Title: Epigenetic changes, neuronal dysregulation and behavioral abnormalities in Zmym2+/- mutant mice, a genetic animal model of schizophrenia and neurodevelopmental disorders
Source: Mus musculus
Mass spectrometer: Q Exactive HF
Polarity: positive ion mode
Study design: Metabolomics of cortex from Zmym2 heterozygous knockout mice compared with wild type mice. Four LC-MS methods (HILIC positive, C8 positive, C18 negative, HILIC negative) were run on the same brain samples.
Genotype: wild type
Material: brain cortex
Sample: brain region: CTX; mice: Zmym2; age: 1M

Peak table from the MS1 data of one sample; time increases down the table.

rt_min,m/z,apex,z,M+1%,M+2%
5.17,158.027,9.3e5,-,-,-
5.18,100.076,2.6e6,-,-,-
5.18,405.146,5.4e5,-,-,-
5.18,269.101,1.8e6,1,10,-
5.18,144.982,6.3e5,-,-,-
5.20,140.107,5.1e5,-,-,-
5.20,124.087,1.9e6,-,-,-
5.20,144.982,7.7e5,-,-,-
5.20,168.066,4.4e5,1,11,-
5.22,114.067,9.4e5,-,-,-
5.22,125.071,2.3e6,-,-,-
5.22,159.028,1.1e6,-,-,-
5.22,272.151,6.6e5,-,-,-
5.22,213.114,2.9e5,-,-,-
5.23,198.186,2.1e6,-,-,-
5.23,138.043,5.4e5,1,6,-
5.24,288.253,3.0e5,-,-,-
5.25,108.081,3.1e5,1,9,-
5.26,123.056,1.2e6,-,-,-
5.27,146.980,6.0e5,-,-,-
5.27,263.074,2.9e5,-,-,-
5.28,196.170,1.1e6,-,-,-
5.28,216.086,7.0e5,-,-,-
5.29,125.071,2.6e6,-,-,-
5.29,114.067,1.1e6,-,-,-
5.29,300.202,8.9e5,1,14,-
5.29,557.287,3.0e5,1,27,-
5.29,159.028,2.6e6,1,6,-
5.29,124.087,1.7e6,-,-,-
5.29,158.027,8.2e5,-,-,-
5.29,385.274,3.7e5,1,27,-
5.29,104.071,3.6e5,-,-,-
5.29,292.073,3.4e5,-,-,-
5.29,283.175,3.8e5,1,13,-
5.30,196.170,1.1e6,-,-,-
5.30,175.002,8.6e5,-,-,-
5.30,140.107,4.5e5,-,-,-
5.30,141.001,3.8e5,-,-,-
5.30,427.108,4.9e5,1,20,-
5.30,522.598,3.1e5,1,40,-
5.31,291.070,3.0e6,-,-,-
5.31,123.056,1.1e6,-,-,-
5.31,136.062,7.6e5,-,-,-
5.31,198.186,2.1e6,-,-,-
5.31,123.092,3.2e5,-,-,-
5.32,124.087,1.6e6,-,-,-
5.32,104.071,3.7e5,-,-,-
5.32,159.028,2.5e6,-,-,-
5.32,136.062,6.7e5,-,-,-
5.32,494.566,6.1e5,1,40,8
5.33,175.002,8.3e5,-,-,-
5.33,118.065,4.5e5,-,-,-
5.34,144.982,1.9e6,1,5,44
5.34,196.170,1.1e6,-,-,-
5.34,136.062,5.2e5,-,-,-
5.34,339.289,2.9e5,1,27,-
5.34,140.107,5.0e5,-,-,-
5.35,466.535,3.6e5,1,35,-
5.35,148.061,5.9e5,-,-,-
5.35,147.077,3.7e5,-,-,-
5.35,130.050,3.3e5,-,-,-
5.36,574.162,3.8e5,1,23,-
5.36,159.028,2.2e6,-,-,-
5.36,86.060,3.1e5,-,-,-
5.36,138.049,1.1e6,-,-,-
5.37,124.087,1.7e6,-,-,-
5.37,330.300,9.0e5,1,21,-
5.37,146.980,7.3e5,1,7,-
5.37,244.264,7.2e5,-,-,-
5.37,165.114,3.3e5,-,-,-
5.38,198.185,2.0e6,-,-,-
5.38,166.098,6.7e5,-,-,-
5.38,589.173,5.4e5,1,21,-
5.38,358.331,3.4e5,-,-,-
5.38,125.071,2.1e6,-,-,-
5.38,306.081,1.4e6,1,12,-
5.38,384.115,8.4e5,-,-,-
5.38,158.027,8.0e5,-,-,-
5.38,186.222,5.7e5,-,-,-
5.38,552.180,4.6e5,1,23,-
5.39,144.982,1.6e6,-,-,-
5.39,322.055,8.6e5,-,-,-
5.39,286.274,4.4e5,-,-,-
5.39,153.060,1.2e6,-,-,-
5.40,153.054,3.7e5,-,-,-
5.40,550.629,3.1e5,1,46,-
5.40,567.191,1.8e6,1,24,4
5.40,123.056,8.1e5,-,-,-
5.40,216.086,6.6e5,-,-,-
5.41,496.509,1.5e6,1,36,6
5.41,231.135,5.1e5,1,12,-
5.42,285.096,9.3e5,1,7,7
5.42,153.054,5.2e5,1,7,-
5.42,140.107,4.6e5,-,-,-
5.42,71.023,4.6e5,-,-,-
5.42,71.024,3.4e5,-,-,-
5.43,124.087,1.4e6,-,-,-
5.43,468.478,1.1e6,1,33,6
5.43,86.283,4.2e5,-,-,-
5.45,158.027,5.2e5,-,-,-
5.46,86.283,1.0e6,-,-,-
5.46,144.982,9.4e5,-,-,-
5.46,86.394,4.9e5,-,-,-
5.46,86.059,3.4e5,-,-,-
5.47,100.076,1.4e6,-,-,-
5.47,123.056,4.7e5,-,-,-
5.47,86.283,7.2e5,-,-,-
5.47,772.527,4.3e5,1,61,-
5.48,158.027,4.7e5,-,-,-
5.48,762.542,5.0e5,1,50,14
5.49,780.590,2.3e6,1,47,12
5.49,779.578,8.6e5,-,-,-
5.49,412.415,5.5e5,1,27,-
5.50,83.168,7.3e5,-,-,-
5.50,83.169,4.9e5,-,-,-
5.50,83.280,3.4e5,-,-,-
5.52,790.538,2.8e6,1,50,-
5.52,88.060,6.3e5,-,-,-
5.52,88.171,3.1e5,-,-,-
5.53,88.061,5.4e5,-,-,-
5.53,88.061,3.3e5,-,-,-
5.53,158.027,4.1e5,-,-,-
5.54,797.588,7.0e5,1,24,5
5.54,85.393,6.2e5,-,-,-
5.55,85.505,3.0e5,-,-,-
5.55,756.590,2.8e5,1,50,-
5.55,796.585,1.2e6,-,-,-
5.55,85.393,6.2e5,-,-,-
5.55,85.394,3.8e5,-,-,-
5.56,84.945,5.5e5,-,-,-
5.56,196.170,5.2e5,-,-,-
5.56,84.946,3.6e5,-,-,-
5.56,728.559,2.5e6,1,49,-
5.56,730.576,1.1e6,1,48,12
5.57,726.544,1.1e6,1,49,-
5.57,152.057,8.0e5,-,-,-
5.57,216.086,4.2e5,-,-,-
5.57,158.027,4.2e5,-,-,-
5.57,754.574,7.2e5,1,47,-
5.57,738.507,3.1e5,1,46,-
5.58,771.571,2.9e5,-,-,-
5.58,196.170,6.0e5,-,-,-
5.59,198.185,1.2e6,-,-,-
5.59,152.057,8.7e5,-,-,-
5.59,700.527,5.5e5,1,39,-
5.59,158.027,4.7e5,-,-,-
5.60,186.222,2.9e5,-,-,-
5.60,123.056,5.3e5,-,-,-
5.61,746.571,2.1e6,1,45,12
5.61,152.057,9.6e5,-,-,-
5.61,742.539,8.7e5,1,51,-
5.61,114.066,5.1e5,-,-,-
5.61,125.071,7.4e5,-,-,-
5.61,204.087,5.6e5,1,10,-
5.61,244.079,5.2e5,1,11,-
5.62,302.269,3.3e5,-,-,-
5.62,674.511,3.2e5,1,45,-
5.62,100.076,1.6e6,-,-,-
5.62,198.185,1.4e6,-,-,-
5.63,186.222,4.2e5,-,-,-
5.64,716.522,1.1e6,1,48,-
5.64,704.559,7.1e5,1,41,11
5.64,344.228,5.8e5,1,16,-
5.65,198.186,1.6e6,-,-,-
5.65,124.087,1.0e6,-,-,-
5.66,140.107,3.5e5,-,-,-
5.66,690.507,4.1e5,1,40,-
5.67,125.071,1.1e6,-,-,-
5.67,124.087,1.1e6,-,-,-
5.67,140.107,3.4e5,-,-,-
5.68,137.065,1.1e6,1,3,-
5.68,146.980,7.7e5,-,-,-
5.68,114.067,6.7e5,-,-,-
5.68,186.222,6.3e5,-,-,-
5.68,158.027,5.7e5,-,-,-
5.68,358.331,3.6e5,-,-,-
5.68,360.362,3.3e5,1,31,-
5.69,242.284,2.1e6,1,19,2
5.69,198.186,1.7e6,-,-,-
5.69,216.086,5.0e5,-,-,-
5.69,166.098,4.5e5,-,-,-
5.70,114.067,1.0e6,-,-,-
5.70,118.065,3.7e5,-,-,-
5.70,298.347,3.4e5,1,19,-
5.71,186.222,6.3e5,-,-,-
5.72,196.170,1.0e6,-,-,-
5.72,146.980,8.9e5,-,-,-
5.73,198.186,1.8e6,-,-,-
5.73,165.114,4.1e5,-,-,-
5.73,140.107,3.7e5,-,-,-
5.74,332.331,2.0e6,1,24,3
5.74,196.170,1.0e6,-,-,-
5.74,124.087,1.3e6,-,-,-
5.75,198.186,1.8e6,-,-,-
5.75,125.071,1.1e6,-,-,-
5.75,216.086,5.0e5,-,-,-
5.75,286.274,4.5e5,1,23,8
5.76,124.087,1.2e6,-,-,-
5.76,165.114,6.4e5,-,-,-
5.76,256.300,3.8e5,1,19,-
